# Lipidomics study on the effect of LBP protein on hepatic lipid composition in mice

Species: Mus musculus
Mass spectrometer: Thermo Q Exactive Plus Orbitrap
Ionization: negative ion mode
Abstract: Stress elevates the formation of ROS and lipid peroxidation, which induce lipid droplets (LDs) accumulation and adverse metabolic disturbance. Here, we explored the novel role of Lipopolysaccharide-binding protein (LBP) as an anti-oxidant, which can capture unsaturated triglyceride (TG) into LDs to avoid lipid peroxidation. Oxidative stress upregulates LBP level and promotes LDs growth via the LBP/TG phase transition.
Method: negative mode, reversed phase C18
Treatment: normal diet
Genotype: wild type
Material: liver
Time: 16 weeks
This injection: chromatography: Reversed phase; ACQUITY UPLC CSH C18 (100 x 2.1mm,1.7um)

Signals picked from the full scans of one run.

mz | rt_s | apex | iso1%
515.8930 | 2 | 5.7e4 | -
268.7511 | 15 | 3.9e4 | -
458.8766 | 16 | 4.3e4 | -
563.8305 | 19 | 3.9e4 | -
790.7779 | 20 | 4.4e4 | -
290.9318 | 20 | 4.2e4 | -
708.8235 | 21 | 4.0e4 | -
636.8185 | 23 | 3.9e4 | -
576.7979 | 27 | 4.3e4 | -
724.8061 | 28 | 4.4e4 | -
608.8061 | 32 | 4.4e4 | -
268.7511 | 32 | 4.0e4 | -
207.9293 | 34 | 4.2e4 | -
207.1008 | 34 | 3.8e4 | -
604.8065 | 35 | 4.2e4 | -
712.7709 | 36 | 5.1e4 | -
588.6879 | 38 | 4.2e4 | -
232.9225 | 40 | 7.3e4 | -
534.8833 | 42 | 4.2e4 | -
507.8724 | 46 | 4.0e4 | -
215.0633 | 47 | 4.3e4 | -
260.7700 | 53 | 1.8e5 | -
642.2679 | 62 | 2.5e5 | -
240.9713 | 64 | 2.0e5 | -
213.1112 | 64 | 1.9e5 | -
419.0194 | 64 | 1.9e5 | -
292.9845 | 65 | 1.8e5 | -
257.1738 | 65 | 1.5e5 | -
369.2255 | 65 | 1.1e5 | -
392.9195 | 66 | 3.3e5 | -
544.8671 | 66 | 2.2e5 | -
471.9280 | 66 | 1.7e5 | -
464.2982 | 66 | 1.7e5 | -
376.9453 | 66 | 1.5e5 | -
352.9843 | 66 | 1.4e5 | -
264.9325 | 68 | 3.4e5 | -
533.3083 | 68 | 2.5e5 | -
432.8540 | 68 | 2.5e5 | -
257.1374 | 68 | 2.0e5 | -
500.8410 | 68 | 1.9e5 | -
668.7636 | 68 | 1.3e5 | -
212.9189 | 68 | 9.8e4 | -
364.8670 | 69 | 3.4e5 | -
280.9062 | 69 | 3.3e5 | -
475.2644 | 69 | 2.1e5 | -
219.0077 | 69 | 2.0e5 | -
628.8284 | 69 | 1.4e5 | -
287.2208 | 69 | 1.2e5 | -
354.8384 | 69 | 1.1e5 | -
559.2259 | 69 | 9.5e4 | -
337.0104 | 69 | 9.2e4 | -
497.3087 | 69 | 8.7e4 | -
571.8623 | 69 | 7.9e4 | -
420.2475 | 70 | 3.2e5 | 27
577.3345 | 70 | 3.0e5 | 34
516.8149 | 70 | 2.8e5 | -
374.2420 | 70 | 2.8e5 | -
460.9064 | 70 | 1.6e5 | -
400.2136 | 70 | 1.0e5 | -
484.8230 | 70 | 7.5e4 | -
324.9322 | 71 | 3.3e5 | -
340.9060 | 71 | 3.1e5 | -
492.8543 | 71 | 3.0e5 | -
308.9584 | 71 | 2.6e5 | -
576.8156 | 71 | 2.6e5 | -
296.8801 | 71 | 2.3e5 | -
644.8027 | 71 | 2.1e5 | -
448.8279 | 71 | 2.1e5 | -
218.0134 | 71 | 2.0e5 | -
368.9581 | 71 | 1.5e5 | -
520.9059 | 71 | 1.4e5 | -
436.9452 | 71 | 1.4e5 | -
660.7764 | 71 | 1.2e5 | -
395.2410 | 71 | 1.1e5 | -
728.7626 | 71 | 1.1e5 | -
487.9016 | 71 | 9.9e4 | -
366.8652 | 71 | 9.1e4 | -
566.7865 | 71 | 8.6e4 | -
534.7874 | 71 | 7.8e4 | -
592.7889 | 71 | 7.0e4 | -
568.7843 | 71 | 7.0e4 | -
510.8266 | 71 | 6.9e4 | -
602.7747 | 71 | 6.5e4 | -
623.0212 | 71 | 6.4e4 | -
744.7363 | 71 | 6.2e4 | -
752.7244 | 71 | 5.9e4 | -
476.8801 | 73 | 2.7e5 | -
560.8411 | 73 | 2.4e5 | -
380.8408 | 73 | 2.1e5 | -
532.7891 | 73 | 1.9e5 | -
536.8802 | 73 | 1.5e5 | -
616.7505 | 73 | 1.2e5 | -
508.8275 | 73 | 1.2e5 | -
464.8017 | 73 | 9.9e4 | -
550.8123 | 73 | 9.0e4 | -
634.7740 | 73 | 8.9e4 | -
516.2753 | 73 | 8.5e4 | -
494.8524 | 73 | 8.1e4 | -
301.5427 | 73 | 8.1e4 | -
772.7892 | 73 | 7.5e4 | -
655.8235 | 73 | 7.2e4 | -
284.9973 | 73 | 6.9e4 | -
380.9694 | 73 | 5.6e4 | -
337.0745 | 73 | 5.5e4 | -
503.8747 | 73 | 5.4e4 | -
471.3094 | 73 | 4.8e4 | -
501.3192 | 74 | 1.7e5 | 52
452.9186 | 74 | 1.6e5 | -
236.1037 | 74 | 1.6e5 | -
267.1120 | 74 | 1.4e5 | -
297.1509 | 74 | 8.7e4 | -
466.8510 | 74 | 7.4e4 | -
469.1813 | 74 | 7.4e4 | -
453.2075 | 74 | 7.2e4 | -
298.8782 | 74 | 6.1e4 | -
253.1427 | 74 | 5.2e4 | -
662.7753 | 74 | 5.2e4 | -
465.3190 | 74 | 5.1e4 | -
307.1894 | 74 | 5.1e4 | -
201.1477 | 74 | 4.7e4 | -
223.0959 | 74 | 4.6e4 | -
424.8673 | 76 | 2.0e5 | -
273.0476 | 76 | 1.7e5 | -
681.3810 | 76 | 1.6e5 | -
620.8412 | 76 | 1.1e5 | -
384.9322 | 76 | 1.0e5 | -
578.8136 | 76 | 8.0e4 | -
221.1527 | 76 | 8.0e4 | -
414.8384 | 76 | 7.1e4 | -
356.8358 | 76 | 6.9e4 | -
248.9226 | 76 | 6.4e4 | -
282.9044 | 76 | 4.2e4 | -
393.1324 | 76 | 4.2e4 | -
499.3047 | 77 | 1.0e5 | -
410.8914 | 77 | 9.5e4 | -
468.8928 | 77 | 9.4e4 | -
552.8541 | 77 | 9.2e4 | -
426.8652 | 77 | 8.2e4 | -
470.8631 | 77 | 7.0e4 | -
704.8017 | 77 | 6.8e4 | -
679.3659 | 77 | 6.0e4 | -
361.1606 | 77 | 5.6e4 | -
330.8775 | 78 | 6.3e4 | -
277.0804 | 79 | 4.1e4 | -
498.7989 | 79 | 4.0e4 | -
430.1536 | 81 | 8.0e4 | -
340.1226 | 81 | 7.3e4 | -
249.1477 | 81 | 7.0e4 | -
314.9037 | 81 | 6.8e4 | -
643.2847 | 81 | 5.9e4 | -
220.0240 | 81 | 5.0e4 | -
622.8117 | 81 | 3.9e4 | -
311.1665 | 82 | 3.0e5 | 17
329.2311 | 82 | 6.5e4 | -
522.8763 | 82 | 6.5e4 | -
570.2741 | 82 | 6.2e4 | -
555.2695 | 84 | 2.6e5 | 31
432.2184 | 84 | 1.9e5 | 32
703.2466 | 84 | 1.7e5 | 43
322.1637 | 84 | 9.6e4 | -
771.2330 | 84 | 7.3e4 | -
306.9662 | 84 | 4.4e4 | -
337.2361 | 84 | 4.0e4 | -
687.2721 | 85 | 1.4e5 | 47
426.8368 | 85 | 8.8e4 | -
370.9283 | 85 | 8.2e4 | -
258.9153 | 85 | 7.5e4 | -
787.2072 | 85 | 6.2e4 | -
353.1960 | 85 | 5.8e4 | -
494.8239 | 85 | 5.6e4 | -
538.8508 | 85 | 5.0e4 | -
346.1246 | 85 | 4.9e4 | -
482.9408 | 85 | 4.3e4 | -
239.1634 | 85 | 3.7e4 | -
586.3122 | 86 | 2.0e5 | 38
269.0790 | 86 | 1.3e5 | -
498.9154 | 86 | 5.9e4 | -
595.2858 | 88 | 2.0e5 | -
410.2343 | 88 | 1.3e5 | -
386.9025 | 88 | 6.3e4 | -
420.9717 | 88 | 5.4e4 | -
701.1120 | 88 | 4.8e4 | -
520.2646 | 88 | 4.7e4 | -
590.2471 | 88 | 4.5e4 | -
397.2235 | 88 | 4.2e4 | -
360.2192 | 88 | 4.0e4 | -
498.2601 | 89 | 2.3e5 | 26
454.8892 | 89 | 1.3e5 | -
531.2694 | 89 | 1.0e5 | -
582.2213 | 89 | 8.1e4 | -
566.2470 | 89 | 6.2e4 | -
606.8386 | 89 | 5.4e4 | -
414.9546 | 89 | 5.0e4 | -
650.2077 | 89 | 4.9e4 | -
410.8630 | 90 | 1.1e5 | -
238.9169 | 90 | 8.8e4 | -
562.8117 | 90 | 4.0e4 | -
386.2347 | 92 | 2.5e5 | 32
223.0062 | 92 | 6.7e4 | -
483.3090 | 92 | 5.8e4 | -
201.1477 | 92 | 4.1e4 | -
474.2595 | 93 | 1.3e5 | -
469.0184 | 93 | 8.9e4 | -
247.8078 | 93 | 6.3e4 | -
848.2353 | 93 | 4.1e4 | -
696.2877 | 94 | 2.3e5 | 43
263.0067 | 94 | 1.6e5 | -
656.3520 | 94 | 1.5e5 | 44
438.9155 | 94 | 1.1e5 | -
764.2752 | 94 | 1.1e5 | -
342.8758 | 94 | 7.5e4 | -
742.2826 | 94 | 6.8e4 | -
748.3011 | 94 | 5.6e4 | -
360.9718 | 94 | 4.6e4 | -
680.3139 | 96 | 2.5e5 | 38
512.2956 | 96 | 2.3e5 | 25
740.2752 | 96 | 1.5e5 | -
253.1790 | 96 | 1.3e5 | -
676.2232 | 96 | 1.3e5 | -
275.0180 | 96 | 8.1e4 | -
533.2854 | 96 | 4.5e4 | -
262.1357 | 96 | 3.9e4 | -
608.2366 | 97 | 2.7e5 | 39
632.3528 | 97 | 2.6e5 | 34
434.2340 | 97 | 1.8e5 | -
784.3000 | 97 | 6.8e4 | -
667.3365 | 97 | 6.2e4 | -
213.0135 | 97 | 5.4e4 | -
662.2589 | 97 | 5.3e4 | -
552.2697 | 98 | 1.7e5 | -
301.5436 | 98 | 1.5e5 | -
724.3016 | 98 | 1.5e5 | -
478.2905 | 98 | 9.2e4 | -
646.2855 | 98 | 9.1e4 | -
690.2665 | 98 | 8.9e4 | -
298.2447 | 98 | 8.2e4 | -
824.2355 | 98 | 8.2e4 | -
716.3109 | 98 | 7.7e4 | -
636.2887 | 98 | 7.3e4 | -
706.2477 | 98 | 6.9e4 | -
802.2421 | 98 | 5.9e4 | -
478.8499 | 98 | 5.6e4 | -
445.0703 | 98 | 4.7e4 | -
716.2755 | 100 | 2.6e5 | 36
528.3052 | 100 | 2.4e5 | 32
578.2987 | 100 | 1.7e5 | -
606.2988 | 100 | 1.6e5 | -
1107.6561 | 100 | 1.3e5 | -
1083.6564 | 100 | 1.1e5 | -
582.3379 | 100 | 1.0e5 | -
720.2104 | 100 | 9.4e4 | -
253.9634 | 100 | 8.9e4 | -
692.3132 | 100 | 8.9e4 | -
786.2690 | 100 | 7.0e4 | -
700.3369 | 100 | 6.7e4 | -
628.2623 | 100 | 6.4e4 | -
525.2548 | 100 | 5.7e4 | -
574.2076 | 100 | 5.5e4 | -
201.0309 | 100 | 5.0e4 | -
231.1220 | 100 | 4.9e4 | -
277.0796 | 100 | 4.4e4 | -
694.2845 | 101 | 2.1e5 | 53
652.2233 | 101 | 1.8e5 | -
319.2255 | 101 | 1.8e5 | -
616.2888 | 101 | 1.5e5 | -
612.2892 | 101 | 1.4e5 | -
784.2613 | 101 | 1.4e5 | -
229.9505 | 101 | 1.4e5 | -
643.3365 | 101 | 1.4e5 | -
215.0195 | 101 | 1.4e5 | -
639.2711 | 101 | 1.3e5 | -
638.2591 | 101 | 1.3e5 | -
732.2478 | 101 | 1.1e5 | -
303.2308 | 101 | 9.9e4 | -
266.0741 | 101 | 9.9e4 | -
518.2462 | 101 | 9.3e4 | -
800.2356 | 101 | 8.7e4 | -
714.1925 | 101 | 8.2e4 | -
842.3893 | 101 | 7.9e4 | -
654.2316 | 101 | 7.6e4 | -
203.0124 | 101 | 7.5e4 | -
711.3233 | 101 | 7.4e4 | -
226.9945 | 101 | 7.1e4 | -
744.3290 | 101 | 6.7e4 | -
297.2051 | 101 | 6.5e4 | -
241.1790 | 101 | 6.1e4 | -
640.2873 | 101 | 5.3e4 | -
337.2027 | 101 | 5.1e4 | -
700.3020 | 102 | 3.4e5 | 22
636.2501 | 102 | 1.9e5 | -
622.2836 | 102 | 1.2e5 | -
778.2446 | 102 | 1.0e5 | -
680.3392 | 102 | 9.9e4 | -
760.3007 | 102 | 9.9e4 | -
272.2295 | 102 | 7.7e4 | -
357.0867 | 102 | 6.9e4 | -
704.2365 | 102 | 6.7e4 | -
255.1217 | 102 | 5.4e4 | -
236.0133 | 102 | 5.2e4 | -
1019.6041 | 104 | 1.7e5 | 49
676.3401 | 104 | 9.2e4 | -
710.2557 | 104 | 8.9e4 | -
330.9937 | 104 | 8.4e4 | -
204.9916 | 104 | 7.6e4 | -
828.2886 | 104 | 5.8e4 | -
289.1273 | 104 | 5.7e4 | -
223.1318 | 104 | 5.0e4 | -
205.0499 | 104 | 4.1e4 | -
630.2321 | 105 | 1.8e5 | -
560.2350 | 105 | 1.2e5 | -
217.1060 | 105 | 9.4e4 | -
213.0750 | 105 | 8.9e4 | -
625.2890 | 105 | 7.3e4 | -
279.2310 | 105 | 7.2e4 | -
216.0341 | 105 | 7.1e4 | -
628.2234 | 105 | 6.5e4 | -
297.1685 | 105 | 6.5e4 | -
376.9458 | 105 | 5.9e4 | -
229.9964 | 105 | 5.4e4 | -
440.2413 | 105 | 5.0e4 | -
217.0279 | 106 | 3.2e5 | -
286.9678 | 106 | 2.7e5 | -
528.2690 | 106 | 1.7e5 | -
762.2707 | 106 | 1.2e5 | -
295.0821 | 106 | 1.1e5 | -
698.2190 | 106 | 9.7e4 | -
768.2881 | 106 | 9.7e4 | -
211.1321 | 106 | 8.0e4 | -
612.2506 | 106 | 7.6e4 | -
306.9665 | 106 | 7.2e4 | -
270.2137 | 106 | 6.1e4 | -
232.9128 | 106 | 5.7e4 | -
496.2650 | 108 | 1.6e5 | 37
326.2678 | 108 | 1.0e5 | -
404.1020 | 108 | 9.3e4 | -
480.2699 | 108 | 6.0e4 | -
456.1021 | 108 | 5.9e4 | -
281.0345 | 108 | 5.8e4 | -
606.2324 | 108 | 5.4e4 | -
289.0522 | 108 | 4.6e4 | -
243.0856 | 108 | 4.1e4 | -
250.1431 | 108 | 3.9e4 | -
526.3118 | 109 | 3.2e5 | 26
228.7968 | 109 | 1.7e5 | -
279.0369 | 109 | 1.5e5 | -
386.1278 | 109 | 1.4e5 | -
522.2803 | 109 | 9.6e4 | -
615.3468 | 109 | 7.5e4 | -
267.9425 | 109 | 5.9e4 | -
530.3215 | 109 | 5.3e4 | -
323.9765 | 109 | 5.2e4 | -
328.0561 | 109 | 4.3e4 | -
255.1948 | 109 | 4.1e4 | -
247.8079 | 110 | 1.4e5 | -
525.3621 | 110 | 9.2e4 | -
217.0143 | 110 | 8.2e4 | -
504.2699 | 110 | 7.4e4 | -
370.9720 | 110 | 6.1e4 | -
490.9289 | 110 | 5.3e4 | -
349.8729 | 110 | 5.0e4 | -
303.1429 | 110 | 4.3e4 | -
552.3274 | 112 | 2.2e5 | 28
658.3302 | 112 | 1.4e5 | 30
249.1478 | 112 | 6.1e4 | -
570.2774 | 112 | 4.7e4 | -
444.9325 | 112 | 4.4e4 | -
257.2105 | 112 | 4.1e4 | -
233.9911 | 112 | 3.8e4 | -
226.9645 | 113 | 8.7e4 | -
208.9517 | 113 | 6.9e4 | -
370.9287 | 113 | 5.2e4 | -
469.0181 | 115 | 1.3e5 | -
348.9378 | 115 | 8.3e4 | -
238.9168 | 115 | 8.2e4 | -
506.9025 | 115 | 5.5e4 | -
422.9419 | 116 | 1.2e5 | -
527.2941 | 116 | 7.5e4 | -
462.8765 | 116 | 7.1e4 | -
324.9218 | 116 | 5.3e4 | -
384.9329 | 116 | 5.1e4 | -
468.8936 | 116 | 4.5e4 | -
354.9547 | 117 | 1.5e5 | -
300.8998 | 117 | 4.9e4 | -
523.0858 | 117 | 4.8e4 | -
249.8060 | 117 | 4.3e4 | -
524.8457 | 117 | 4.3e4 | -
464.2755 | 118 | 1.0e5 | -
616.3581 | 118 | 8.0e4 | -
299.9173 | 118 | 4.8e4 | -
316.0342 | 118 | 4.1e4 | -
214.9983 | 120 | 1.1e5 | -
554.2846 | 120 | 8.1e4 | -
202.0127 | 121 | 8.6e4 | -
215.0655 | 121 | 6.4e4 | -
367.9040 | 121 | 4.8e4 | -
754.2441 | 123 | 1.8e5 | 39
666.2725 | 123 | 1.7e5 | -
640.2518 | 123 | 1.5e5 | -
215.0199 | 123 | 1.5e5 | -
540.5505 | 123 | 1.2e5 | -
